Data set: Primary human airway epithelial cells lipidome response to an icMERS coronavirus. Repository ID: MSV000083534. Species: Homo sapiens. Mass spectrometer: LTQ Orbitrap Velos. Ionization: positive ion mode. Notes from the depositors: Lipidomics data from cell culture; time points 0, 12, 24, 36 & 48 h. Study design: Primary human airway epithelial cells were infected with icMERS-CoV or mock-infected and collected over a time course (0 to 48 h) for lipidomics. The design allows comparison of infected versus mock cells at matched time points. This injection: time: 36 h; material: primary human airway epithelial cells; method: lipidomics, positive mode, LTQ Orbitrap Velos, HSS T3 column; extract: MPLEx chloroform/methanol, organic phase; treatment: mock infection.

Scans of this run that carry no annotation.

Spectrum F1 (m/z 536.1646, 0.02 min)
m/z (Th)	Intensity [%]
149.0445	45
167.0550	17
221.0840	10
223.0630	10
225.0425	3
239.0945	6
281.0505	56
299.0611	100
326.9642	3
341.0165	7
344.9759	21
359.0277	15
415.0356	42
503.1065	2

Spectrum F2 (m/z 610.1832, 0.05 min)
m/z (Th)	Intensity [%]
149.0445	17
167.0550	6
221.0839	25
225.0421	2
239.0946	16
281.0506	13
285.0090	28
299.0610	23
344.9750	6
355.0693	100
373.0786	2
400.9840	9
415.0356	10
418.9942	8

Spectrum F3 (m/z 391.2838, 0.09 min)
m/z (Th)	Intensity [%]
113.0385	34
148.9972	100
167.0833	19
260.9794	31
279.0662	100
288.0637	4
315.1075	4
333.1821	4
347.9152	6
348.9113	3
355.2058	3
365.0937	4
373.1992	18
374.1408	13

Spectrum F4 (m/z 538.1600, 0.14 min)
m/z (Th)	Intensity [%]
149.0446	80
151.0414	21
167.0551	28
281.0507	54
282.0517	20
283.0479	55
299.0610	95
300.0617	38
301.0584	100
346.9731	30
361.0253	22
417.0339	77
419.8521	18
478.8668	16

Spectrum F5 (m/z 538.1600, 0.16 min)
m/z (Th)	Intensity [%]
281.1003	8
282.0026	4
282.9984	10
504.0780	3
505.1445	41
519.6896	3
521.1169	100
522.1763	2

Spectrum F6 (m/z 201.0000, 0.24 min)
m/z (Th)	Intensity [%]
101.1295	11
111.1353	5
114.0959	11
117.0811	5
127.0499	4
129.0886	15
154.9334	14
158.0353	7
159.1968	9
160.0013	100
165.1631	8
166.0522	4
183.1772	57
184.0539	15

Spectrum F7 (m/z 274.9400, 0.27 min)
m/z (Th)	Intensity [%]
99.0650	16
107.0772	16
159.1365	11
161.1772	11
171.0504	12
176.1151	13
202.1870	19
215.1929	29
219.2141	18
229.2856	37
231.0941	56
240.2843	54
257.3136	96
258.1312	100

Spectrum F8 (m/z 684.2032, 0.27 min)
m/z (Th)	Intensity [%]
149.0444	39
167.0555	13
221.0835	39
225.0425	37
239.0946	15
281.0498	11
285.0086	29
299.0613	20
341.0168	45
355.0699	29
359.0274	100
400.9850	10
418.9919	9
429.0882	6

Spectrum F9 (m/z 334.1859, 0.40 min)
m/z (Th)	Intensity [%]
97.0785	39
101.0564	57
112.9949	26
149.0012	39
169.1686	75
204.0871	68
215.1186	24
257.2150	45
258.8985	27
292.2698	27
299.2146	67
316.3016	100
317.1418	81
325.6530	36

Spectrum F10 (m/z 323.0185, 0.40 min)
m/z (Th)	Intensity [%]
170.1211	1
195.0975	1
209.8986	1
214.0744	1
251.0349	1
261.1658	1
282.8405	3
295.0233	3
304.0222	1
305.0313	2
323.0177	100

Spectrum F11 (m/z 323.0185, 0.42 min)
m/z (Th)	Intensity [%]
105.1224	15
164.1195	10
198.1086	9
235.1584	13
245.1441	15
260.2845	11
262.9927	16
265.1931	26
277.1104	9
279.1330	10
281.1847	8
287.2374	9
305.1771	100
306.1141	10

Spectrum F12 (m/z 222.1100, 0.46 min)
m/z (Th)	Intensity [%]
86.0944	7
95.9937	8
119.1030	9
162.0363	32
164.1216	9
165.1689	22
166.1088	23
178.0849	100
179.1778	13
180.2141	18
180.9095	34
193.7883	4
204.1680	42
205.0963	12

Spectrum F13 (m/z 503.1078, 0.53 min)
m/z (Th)	Intensity [%]
281.0860	100
299.1214	12
341.0579	23
405.9285	22
415.1219	44
416.0584	12
442.9515	49
443.8710	15
445.3739	13
449.3750	13
459.6521	14
484.9481	71
485.7457	35
486.4127	21

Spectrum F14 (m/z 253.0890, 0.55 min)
m/z (Th)	Intensity [%]
138.1032	22
140.0497	6
153.0480	15
154.0634	6
178.1807	9
180.1678	17
195.0669	13
196.1123	41
197.1135	11
207.2574	6
211.0015	9
217.1368	15
235.1302	100
236.1793	20

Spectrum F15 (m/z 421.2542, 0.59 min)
m/z (Th)	Intensity [%]
128.1507	9
291.2458	8
305.0443	9
323.0491	13
331.0244	10
360.8524	47
361.9118	18
363.1718	16
377.0844	14
379.2253	13
398.7934	10
403.1122	100
404.1509	12
415.0581	9

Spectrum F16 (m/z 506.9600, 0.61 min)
m/z (Th)	Intensity [%]
267.0886	10
319.3577	10
332.1661	13
335.2268	11
346.9259	10
367.0775	16
403.7471	9
408.8877	9
419.1118	12
447.1111	36
449.0962	25
463.1576	27
489.0350	100
490.1398	9

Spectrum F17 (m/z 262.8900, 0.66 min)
m/z (Th)	Intensity [%]
120.1627	5
161.1791	8
178.8874	8
203.1466	10
205.1042	6
218.1225	8
219.2155	12
220.1015	5
221.0377	7
222.1142	8
232.0928	6
244.2101	18
245.1199	100
246.1799	9

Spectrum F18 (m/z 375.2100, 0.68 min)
m/z (Th)	Intensity [%]
231.2456	29
245.2896	23
261.0461	19
271.0704	20
277.0039	33
285.0027	22
313.1664	19
315.0177	45
315.9740	45
319.2530	19
334.8644	20
339.9679	23
357.2254	100
358.1523	54

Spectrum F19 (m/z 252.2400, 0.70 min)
m/z (Th)	Intensity [%]
98.0831	4
138.0846	54
140.0579	18
153.1116	33
166.9399	3
177.1806	2
180.1728	100
207.8835	6
210.2494	8
211.1015	3
224.2274	3
234.1713	20
235.2106	8

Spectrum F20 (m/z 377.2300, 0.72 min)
m/z (Th)	Intensity [%]
151.1347	11
211.1740	12
249.1128	12
279.0866	14
311.1046	9
317.1014	63
317.9764	10
319.1514	12
331.3299	12
336.9785	26
342.1815	10
349.3663	12
359.1815	100
360.0944	38

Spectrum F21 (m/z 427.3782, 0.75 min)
m/z (Th)	Intensity [%]
111.0410	8
129.0077	16
251.3106	5
269.1383	100
287.1874	18
297.2035	6
315.1756	15
328.7603	6
330.1146	5
367.1070	12
367.9534	5
369.1322	5
409.0326	13
410.1163	12

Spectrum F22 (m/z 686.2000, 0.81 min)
m/z (Th)	Intensity [%]
341.0413	7
342.0147	15
342.9965	11
355.0826	13
356.1810	4
357.0851	8
429.1323	51
430.1343	21
431.0973	100
445.1996	5
588.2173	6
625.9489	5
637.4055	5
668.2363	12

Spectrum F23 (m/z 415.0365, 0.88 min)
m/z (Th)	Intensity [%]
207.1605	9
225.0945	8
283.1411	15
317.0672	15
327.0677	13
352.3537	8
354.9010	52
357.0167	11
357.9408	8
373.0284	17
380.3878	14
383.1821	9
397.0936	100
398.1590	22

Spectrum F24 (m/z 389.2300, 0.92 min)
m/z (Th)	Intensity [%]
160.1894	14
215.2288	16
221.1019	14
241.1491	15
325.7165	15
329.2072	14
345.0885	17
347.0747	18
353.2784	27
359.1567	18
361.3651	15
371.1135	100
372.0994	96
372.7397	15

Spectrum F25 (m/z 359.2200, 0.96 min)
m/z (Th)	Intensity [%]
139.0014	7
211.1014	10
220.1049	7
288.0839	7
296.9562	9
298.9270	60
299.8745	19
301.0452	15
313.2718	19
317.1452	23
318.1941	10
318.9926	14
341.0393	100
342.1950	40

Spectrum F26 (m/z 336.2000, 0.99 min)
m/z (Th)	Intensity [%]
115.0146	11
171.0416	7
237.9775	10
239.0307	9
265.1147	7
277.0513	28
279.0212	10
291.2685	7
292.2711	7
292.9715	7
294.9962	15
301.1664	11
318.1451	100
319.1138	57

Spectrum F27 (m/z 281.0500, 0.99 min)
m/z (Th)	Intensity [%]
104.9926	4
116.0312	3
142.1711	3
175.1094	3
191.1673	3
221.1400	7
222.1970	3
224.1987	4
245.1476	4
254.9417	6
263.1240	4
263.1618	5
265.0215	3
281.0504	100

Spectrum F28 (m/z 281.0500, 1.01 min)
m/z (Th)	Intensity [%]
123.0136	5
155.1702	7
182.2062	5
207.2554	10
221.1669	14
224.2408	7
235.2246	31
237.0440	6
238.2954	10
240.0031	7
245.2626	21
253.0422	5
263.2265	100
264.1898	14

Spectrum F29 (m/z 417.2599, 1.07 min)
m/z (Th)	Intensity [%]
276.7881	15
319.1719	33
320.0892	17
327.2783	17
329.1479	16
332.8993	19
354.1151	27
356.9994	55
357.9189	18
373.0901	17
374.9905	25
399.1157	100
400.2183	60
401.0424	16

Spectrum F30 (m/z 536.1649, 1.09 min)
m/z (Th)	Intensity [%]
149.0445	51
167.0550	18
221.0838	10
223.0629	10
225.0419	4
239.0944	7
281.0504	58
299.0609	100
326.9646	3
341.0163	7
344.9755	22
359.0276	16
415.0354	45
503.1060	3

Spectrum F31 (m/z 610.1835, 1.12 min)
m/z (Th)	Intensity [%]
149.0445	17
167.0549	5
221.0839	26
239.0945	15
281.0505	11
285.0089	29
299.0609	21
344.9761	5
355.0692	100
400.9834	10
415.0357	9
418.9944	8

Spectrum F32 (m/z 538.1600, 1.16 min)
m/z (Th)	Intensity [%]
149.0444	80
151.0414	20
167.0548	26
221.0838	10
281.0505	46
282.0508	21
283.0472	49
299.0607	78
300.0614	37
301.0580	100
344.9753	12
346.9731	30
361.0246	18
417.0334	71

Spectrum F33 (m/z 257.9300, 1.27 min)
m/z (Th)	Intensity [%]
111.0792	6
210.1758	6
215.1749	5
229.2119	5
234.8964	8
251.1804	5
257.9323	100

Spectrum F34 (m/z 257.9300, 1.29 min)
m/z (Th)	Intensity [%]
173.1666	23
183.1974	16
184.2230	10
197.0555	30
211.1844	17
213.1320	18
216.1245	19
217.0275	96
223.2453	23
230.1191	11
239.2054	31
240.1237	48
241.2032	100
242.0930	30

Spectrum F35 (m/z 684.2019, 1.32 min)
m/z (Th)	Intensity [%]
149.0443	27
167.0552	9
221.0838	34
225.0426	30
239.0944	25
281.0510	11
285.0091	20
299.0610	15
341.0169	52
355.0693	62
359.0276	100
400.9826	7
418.9952	8
429.0878	35

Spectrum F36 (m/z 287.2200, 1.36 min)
m/z (Th)	Intensity [%]
97.0052	5
101.1157	5
123.1595	3
128.9527	8
153.8715	4
177.0671	100
215.8730	4
224.9660	5

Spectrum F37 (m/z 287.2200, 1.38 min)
m/z (Th)	Intensity [%]
176.9951	25
213.1762	30
225.1232	26
227.1319	21
231.0313	18
242.1918	18
243.0778	22
244.1888	13
246.0579	33
255.1729	25
259.1050	17
269.1824	100
270.1709	42
271.0023	22

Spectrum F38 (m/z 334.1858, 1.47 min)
m/z (Th)	Intensity [%]
97.0357	27
101.0555	24
109.0320	24
112.9974	13
115.0959	25
169.1571	21
171.1159	28
183.1475	11
189.2423	14
257.2152	14
267.1828	12
316.1540	49
317.0733	100
326.2965	11

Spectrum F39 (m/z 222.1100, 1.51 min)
m/z (Th)	Intensity [%]
112.0217	10
138.1038	5
162.1596	9
163.8829	21
175.9912	41
178.2207	100
179.1595	10
181.1258	95
199.0941	8
204.1504	69
205.0959	29

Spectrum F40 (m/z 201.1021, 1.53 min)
m/z (Th)	Intensity [%]
95.1240	5
109.0679	2
111.0464	2
129.1460	15
141.0992	19
156.0753	4
156.9741	5
158.9739	4
159.9724	100
178.2073	4
183.1430	22
184.0360	11

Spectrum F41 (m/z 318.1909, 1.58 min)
m/z (Th)	Intensity [%]
101.1269	9
115.1493	7
123.1413	7
127.1442	7
153.1134	10
156.9923	44
227.0825	8
257.9525	8
272.2846	7
274.1527	19
282.3141	8
283.1737	8
300.0074	21
301.1616	100

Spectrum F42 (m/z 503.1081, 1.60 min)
m/z (Th)	Intensity [%]
221.0253	12
281.0622	100
341.0498	18
399.0367	8
404.9458	17
408.3955	10
415.1517	39
442.9231	15
444.0210	5
459.0247	10
468.2070	8
472.3776	6
484.9673	44
486.0513	20

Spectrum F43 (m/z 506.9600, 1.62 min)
m/z (Th)	Intensity [%]
183.1102	7
372.9691	9
409.0378	40
410.1992	7
417.1857	7
419.1464	7
427.0856	7
445.2072	7
446.9145	42
449.0161	7
471.0403	23
479.9839	9
488.9928	100
489.9283	14

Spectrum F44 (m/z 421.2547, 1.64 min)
m/z (Th)	Intensity [%]
219.1550	12
267.3225	13
273.0959	12
294.2627	11
323.2415	12
349.1829	24
359.0828	16
360.9710	47
363.0013	19
375.3321	13
377.0477	17
403.2273	100
404.2062	44
421.2506	45

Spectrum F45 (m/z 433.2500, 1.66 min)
m/z (Th)	Intensity [%]
211.0468	13
269.3379	15
301.0497	14
318.8365	15
320.9984	34
322.9338	53
345.1976	20
371.1265	24
373.1739	60
389.3154	29
391.0419	15
415.1002	100
416.2533	86
417.2269	26

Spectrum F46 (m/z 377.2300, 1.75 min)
m/z (Th)	Intensity [%]
153.1277	7
184.9296	9
225.2142	7
275.2773	5
313.7643	7
317.0389	61
318.9856	5
321.0106	8
333.3286	15
334.1504	8
334.8829	6
342.0294	17
359.0504	100
360.0644	50

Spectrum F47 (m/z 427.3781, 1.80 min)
m/z (Th)	Intensity [%]
129.0742	15
136.1084	5
185.1819	5
269.2296	100
287.1996	16
295.0219	5
297.1641	4
315.3442	15
329.1505	4
367.1707	8
369.1165	4
409.1270	19
410.1069	4
411.1794	5

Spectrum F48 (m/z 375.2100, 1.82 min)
m/z (Th)	Intensity [%]
209.2589	15
232.0218	14
235.0107	16
315.0021	100
315.8574	18
317.7484	17
331.1452	36
332.2279	21
333.8622	24
334.8860	25
340.1039	27
346.0922	35
357.0159	55
358.1046	38

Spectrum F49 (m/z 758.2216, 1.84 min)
m/z (Th)	Intensity [%]
265.2727	7
280.9721	100
341.0643	22
355.0643	14
429.0626	62
429.8784	6
503.2592	80
503.9763	7
572.2533	9
681.0564	6
698.5763	8
714.6260	5
740.8994	14
741.5571	6

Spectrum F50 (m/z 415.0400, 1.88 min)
m/z (Th)	Intensity [%]
269.2379	10
283.2107	18
297.1306	13
317.0771	23
327.0781	16
351.1888	11
352.0947	15
354.8644	71
357.3343	14
371.1399	16
380.2045	11
387.8646	11
396.9730	100
397.9789	34

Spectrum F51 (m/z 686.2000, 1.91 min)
m/z (Th)	Intensity [%]
221.1497	6
341.0634	10
343.0788	17
355.1361	21
357.1609	23
429.1886	77
430.1046	59
431.1399	100
624.6827	5
625.5636	6
627.0363	7
640.6293	6
668.0004	16
669.0958	26

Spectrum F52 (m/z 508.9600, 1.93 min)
m/z (Th)	Intensity [%]
279.1385	12
336.2570	7
365.1131	11
389.2100	9
411.2140	16
448.9999	16
450.0943	8
450.8503	8
473.1489	8
480.1441	9
491.0557	100
492.1688	9
500.0956	16
500.9145	8

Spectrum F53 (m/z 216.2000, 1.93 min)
m/z (Th)	Intensity [%]
115.9641	12
156.8898	11
174.9011	15
192.9101	12
198.1848	100

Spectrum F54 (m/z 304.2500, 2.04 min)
m/z (Th)	Intensity [%]
143.1761	9
169.1114	9
173.0937	10
204.0176	22
211.9484	16
218.8593	9
227.1094	8
229.0255	10
241.1332	11
261.0550	17
263.2631	16
286.1564	100
287.1396	95
288.3464	20

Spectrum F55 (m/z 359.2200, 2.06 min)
m/z (Th)	Intensity [%]
137.1163	7
211.1001	11
261.1685	7
271.0948	23
298.9922	58
300.3057	10
300.9577	9
314.8820	13
315.9252	9
317.0152	22
318.9527	14
341.0927	100
342.1414	18
343.1770	14

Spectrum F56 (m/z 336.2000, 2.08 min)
m/z (Th)	Intensity [%]
97.0627	26
115.1203	20
170.1049	11
219.8617	12
248.2112	12
251.0583	21
275.9362	27
276.9872	32
283.2412	19
292.0883	23
295.0625	31
301.3552	20
318.0946	100
319.1284	98

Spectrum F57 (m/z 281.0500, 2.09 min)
m/z (Th)	Intensity [%]
106.8839	3
139.8996	3
160.8006	3
207.1351	3
221.1400	4
235.1302	5
254.9373	4
263.1614	3
274.0364	3
281.0506	100

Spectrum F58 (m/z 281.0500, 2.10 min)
m/z (Th)	Intensity [%]
125.1371	5
153.0195	5
164.1783	7
221.1465	10
223.1081	7
224.1645	12
237.1925	6
238.2676	12
240.0514	5
245.2764	17
253.2234	5
262.2083	5
263.2141	100
264.2085	16

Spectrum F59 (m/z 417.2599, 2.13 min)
m/z (Th)	Intensity [%]
267.1757	13
319.1796	18
329.3397	10
342.9706	16
354.1259	14
357.0313	93
357.9486	17
362.0759	14
366.1111	13
373.1908	30
374.9563	20
399.0949	100
400.1691	87
400.9989	12

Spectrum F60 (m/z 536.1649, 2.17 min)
m/z (Th)	Intensity [%]
149.0446	49
167.0551	17
221.0841	10
223.0631	10
225.0426	3
239.0946	6
281.0506	58
299.0612	100
341.0172	7
344.9759	21
355.0699	3
359.0279	15
415.0358	47
503.1066	3

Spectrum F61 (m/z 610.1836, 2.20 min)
m/z (Th)	Intensity [%]
149.0444	16
167.0548	6
221.0838	28
225.0427	2
239.0941	16
281.0502	11
285.0088	29
299.0609	22
344.9758	5
355.0691	100
400.9838	9
415.0354	10
418.9940	8
489.0533	2

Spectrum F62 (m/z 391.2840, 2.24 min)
m/z (Th)	Intensity [%]
113.0512	30
148.9716	100
167.0229	18
233.0064	2
261.0718	19
266.1581	2
275.2174	2
279.1449	94
331.0610	7
347.0778	6
350.0278	2
373.1467	13
374.1114	7

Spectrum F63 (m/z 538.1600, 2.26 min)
m/z (Th)	Intensity [%]
149.0444	94
151.0411	20
167.0550	35
281.0502	48
282.0508	24
283.0474	56
299.0608	84
300.0616	31
301.0581	100
344.9754	17
345.9756	16
346.9731	45
361.0242	19
417.0334	33

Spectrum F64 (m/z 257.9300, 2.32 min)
m/z (Th)	Intensity [%]
98.9735	7
120.9110	4
129.9690	5
179.0851	4
211.2629	5
215.0575	6
216.9075	6
257.9319	100

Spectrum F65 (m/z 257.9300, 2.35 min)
m/z (Th)	Intensity [%]
171.1162	4
173.1799	20
178.0399	5
187.1957	5
197.0755	10
198.1451	13
211.0956	5
214.0318	4
217.0440	32
221.0917	5
222.9630	5
239.0976	18
240.1161	28
241.1254	100

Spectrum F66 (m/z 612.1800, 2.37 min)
m/z (Th)	Intensity [%]
149.0445	22
221.0834	26
239.0939	18
281.0505	13
285.0090	27
286.0088	11
287.0062	23
299.0609	17
301.0583	17
355.0693	68
356.0693	33
357.0663	100
402.9808	13
417.0345	13

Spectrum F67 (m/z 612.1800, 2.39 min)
m/z (Th)	Intensity [%]
221.1818	6
223.1384	2
280.9726	7
282.0388	2
283.0130	3
355.0818	64
356.0800	40
357.0644	100
357.9473	3
371.0993	5
373.0432	10
579.1802	10
595.0505	13

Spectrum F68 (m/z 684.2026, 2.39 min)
m/z (Th)	Intensity [%]
149.0446	24
167.0555	10
221.0835	33
223.0629	6
225.0423	28
239.0937	21
281.0507	10
285.0083	21
299.0612	16
341.0167	46
355.0690	61
359.0275	100
400.9842	10
429.0878	42

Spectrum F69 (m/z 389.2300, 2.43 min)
m/z (Th)	Intensity [%]
251.1598	18
257.0142	14
286.3067	14
301.0751	14
316.8767	13
327.0274	20
328.9611	63
329.9623	18
343.2133	11
345.0221	21
347.0799	22
354.2445	12
371.1316	77
372.2108	100

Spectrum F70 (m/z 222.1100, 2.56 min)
m/z (Th)	Intensity [%]
114.0311	6
162.0136	7
162.9976	15
163.9570	5
165.1219	4
178.0874	100
179.1076	14
180.7956	62
194.8885	11
204.1882	46
205.1321	24

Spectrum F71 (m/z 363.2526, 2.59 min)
m/z (Th)	Intensity [%]
99.0887	66
124.0731	7
149.0586	16
201.1750	6
247.1530	100
265.1896	31
282.9470	7
291.1692	7
303.0804	11
305.2434	5
320.0948	5
335.4124	6
344.9930	54
346.1271	24

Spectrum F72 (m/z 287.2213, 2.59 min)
m/z (Th)	Intensity [%]
97.0053	4
106.8869	4
160.9770	5
177.0670	100
199.1438	4
224.9660	5
235.9726	3
254.0193	4

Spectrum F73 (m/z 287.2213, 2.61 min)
m/z (Th)	Intensity [%]
127.0932	10
175.2017	12
177.1375	65
188.9838	10
207.1140	9
213.1055	24
228.0626	16
229.2207	22
241.1520	38
243.1654	32
245.2242	41
259.0717	16
269.3185	100
270.2372	56

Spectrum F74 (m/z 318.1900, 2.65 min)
m/z (Th)	Intensity [%]
113.0687	11
157.1270	25
183.1295	5
221.1417	7
232.9792	8
255.2010	9
258.2500	24
258.9591	8
275.9577	6
277.0878	14
283.1510	20
290.0567	7
300.1980	38
301.2546	100

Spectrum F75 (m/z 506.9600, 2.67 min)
m/z (Th)	Intensity [%]
243.1211	14
283.2833	19
387.3869	20
404.2642	15
409.1709	63
443.9579	14
447.0265	22
461.4418	22
466.1382	28
471.5582	17
488.7847	100
489.4581	58
490.1394	14
498.7654	31

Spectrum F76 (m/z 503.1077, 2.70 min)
m/z (Th)	Intensity [%]
221.1777	16
281.1266	100
341.0627	23
385.0902	9
405.0650	27
415.1440	19
442.8086	18
444.1283	7
457.3662	10
459.2742	11
468.2858	16
485.1776	78
486.2508	12
494.8094	12

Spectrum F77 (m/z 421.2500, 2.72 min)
m/z (Th)	Intensity [%]
154.9609	16
292.1304	9
301.1644	14
345.1889	10
358.1683	9
360.2826	10
361.3169	9
363.1277	9
375.2522	22
377.2449	32
385.3022	22
386.2508	12
403.1939	100
404.3273	28

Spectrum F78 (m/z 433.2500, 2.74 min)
m/z (Th)	Intensity [%]
313.0560	12
320.1739	12
321.0036	17
322.7535	24
335.1855	18
370.1599	22
373.1921	13
377.1655	13
388.3193	20
389.4298	18
398.1465	17
406.1043	27
415.2801	71
416.2801	100

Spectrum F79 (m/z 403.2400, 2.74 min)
m/z (Th)	Intensity [%]
106.8857	9
123.1159	25
133.8799	9
181.8697	9
202.1068	100
203.1105	94
283.0687	61
325.1425	19
339.3515	10
347.1419	16

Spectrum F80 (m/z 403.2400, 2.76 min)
m/z (Th)	Intensity [%]
202.1086	29
203.1580	39
283.0662	25
322.2665	27
325.1424	21
329.2256	19
340.2107	62
346.0947	11
347.1446	28
357.3460	40
358.2195	73
375.1985	13
385.3226	72
386.3152	100

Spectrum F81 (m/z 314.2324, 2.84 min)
m/z (Th)	Intensity [%]
86.1157	3
135.9945	34
156.0270	3
171.1856	2
179.0455	4
183.0913	2
185.0538	2
213.1690	3
269.1222	8
272.0279	3
278.2465	5
279.1918	4
296.1251	100
297.1718	26

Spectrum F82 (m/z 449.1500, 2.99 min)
m/z (Th)	Intensity [%]
99.0443	2
109.0758	2
123.0804	2
177.0672	3
260.9916	14
273.0891	4
337.0229	32
393.0853	100
449.1476	46

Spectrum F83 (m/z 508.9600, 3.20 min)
m/z (Th)	Intensity [%]
282.1542	11
327.1756	8
403.2468	8
421.4594	10
448.4368	13
449.3558	12
451.2672	9
463.3427	21
464.3000	16
490.4234	34
491.3411	100
492.2664	19
497.4837	16
500.9160	8

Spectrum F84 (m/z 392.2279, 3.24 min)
m/z (Th)	Intensity [%]
97.0073	30
98.9890	26
113.0636	37
123.0837	14
141.0567	12
148.9873	15
157.0439	29
280.2474	15
329.1578	38
347.2444	15
357.1330	44
374.2303	85
375.1499	100
383.4206	14

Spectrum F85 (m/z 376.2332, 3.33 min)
m/z (Th)	Intensity [%]
99.0777	2
211.1046	2
212.1361	3
213.0513	2
255.1674	2
292.9445	37
293.9674	100
295.0184	8
316.2131	4
341.2304	4
358.3217	7
359.2855	11
376.2286	6

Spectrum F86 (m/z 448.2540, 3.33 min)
m/z (Th)	Intensity [%]
97.0647	10
99.0434	4
104.9921	13
115.0750	10
120.0030	100
128.9537	9
134.0184	6
165.0543	4
169.0856	7
186.9936	7
202.0051	9
284.0086	4
284.1197	6
430.0990	16

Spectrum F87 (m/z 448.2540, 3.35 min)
m/z (Th)	Intensity [%]
269.1189	5
284.0212	46
284.9638	100
285.6855	3
318.1672	4
360.3291	3
366.1481	21
367.1196	19
388.3144	3
404.4085	3
405.1447	5
430.2226	6
431.1932	14
432.1015	9

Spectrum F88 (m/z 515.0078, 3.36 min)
m/z (Th)	Intensity [%]
104.9922	37
186.9950	100
268.9981	53

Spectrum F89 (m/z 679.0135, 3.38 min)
m/z (Th)	Intensity [%]
104.9921	11
128.9544	2
186.9951	41
268.9980	100
351.0010	2

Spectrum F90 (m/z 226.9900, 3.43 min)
m/z (Th)	Intensity [%]
121.1455	4
123.0456	6
128.9849	5
140.1409	4
144.9636	9
154.1364	4
167.0998	10
169.0593	100
170.1392	4
181.1995	14
191.2353	12
195.1515	14
209.1569	62
210.1471	9

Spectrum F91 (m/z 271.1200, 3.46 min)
m/z (Th)	Intensity [%]
123.0415	6
128.9533	100
137.0573	3
140.1431	4
197.0779	12
213.0222	3
